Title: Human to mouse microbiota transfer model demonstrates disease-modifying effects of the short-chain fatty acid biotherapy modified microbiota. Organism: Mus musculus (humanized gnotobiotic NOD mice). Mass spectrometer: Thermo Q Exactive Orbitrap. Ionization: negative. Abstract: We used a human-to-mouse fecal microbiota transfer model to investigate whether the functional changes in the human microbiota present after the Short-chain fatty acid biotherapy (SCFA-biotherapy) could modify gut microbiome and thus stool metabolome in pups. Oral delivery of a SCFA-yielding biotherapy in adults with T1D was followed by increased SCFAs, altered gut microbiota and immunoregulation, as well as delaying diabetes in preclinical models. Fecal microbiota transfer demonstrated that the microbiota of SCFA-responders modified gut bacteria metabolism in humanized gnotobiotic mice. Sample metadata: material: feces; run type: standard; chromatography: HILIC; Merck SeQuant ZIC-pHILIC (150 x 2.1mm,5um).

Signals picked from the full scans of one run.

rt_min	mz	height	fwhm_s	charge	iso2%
7.78	350.8696	2.7e5	123	-	-
7.80	163.0258	4.1e5	13	-	-
7.80	163.0626	3.6e5	8	-	-
7.80	163.0213	2.8e5	7	-	-
7.86	119.0362	1.9e6	13	1	3
7.87	106.0410	4.6e5	6	-	-
7.92	122.0247	7.7e6	14	1	1
8.00	106.0409	2.6e5	4	-	-
8.01	113.5624	1.2e6	12	-	-
8.01	249.1107	7.9e5	13	1	-
8.01	289.1034	2.2e5	10	1	-
8.03	227.1288	1.3e7	13	1	1
8.03	113.0608	9.2e6	13	1	-
8.03	183.1389	1.1e6	10	1	-
8.03	461.0392	2.2e5	12	1	-
8.05	141.0920	7.6e5	13	1	-
8.05	355.0749	3.1e5	12	1	-
8.12	169.0142	2.8e6	17	1	-
8.22	115.0400	5.1e5	16	1	-
8.24	141.0193	3.1e6	21	1	1
8.31	416.8415	2.9e5	115	-	-
8.38	90.9713	2.5e5	81	-	-
8.57	347.8858	2.9e5	52	-	-
8.62	90.9713	2.6e5	12	-	-
8.68	328.0452	1.1e6	14	1	2
8.75	96.9697	2.7e5	54	-	-
8.83	160.0074	2.5e5	14	1	-
8.84	367.8815	2.3e5	53	-	-
8.91	117.0557	2.7e6	14	1	-
8.91	388.1067	2.7e5	26	1	-
9.00	106.0410	4.0e5	4	-	-
9.00	90.9713	3.2e5	26	-	-
9.03	194.0457	2.3e7	13	1	1
9.03	216.0277	9.2e5	14	1	-
9.03	123.9020	7.4e5	650	-	-
9.03	256.0203	4.3e5	14	1	-
9.05	147.0662	1.4e6	13	1	-
9.05	150.0560	7.9e5	13	1	-
9.05	321.9920	2.8e5	14	1	-
9.05	361.9845	2.5e5	14	-	-
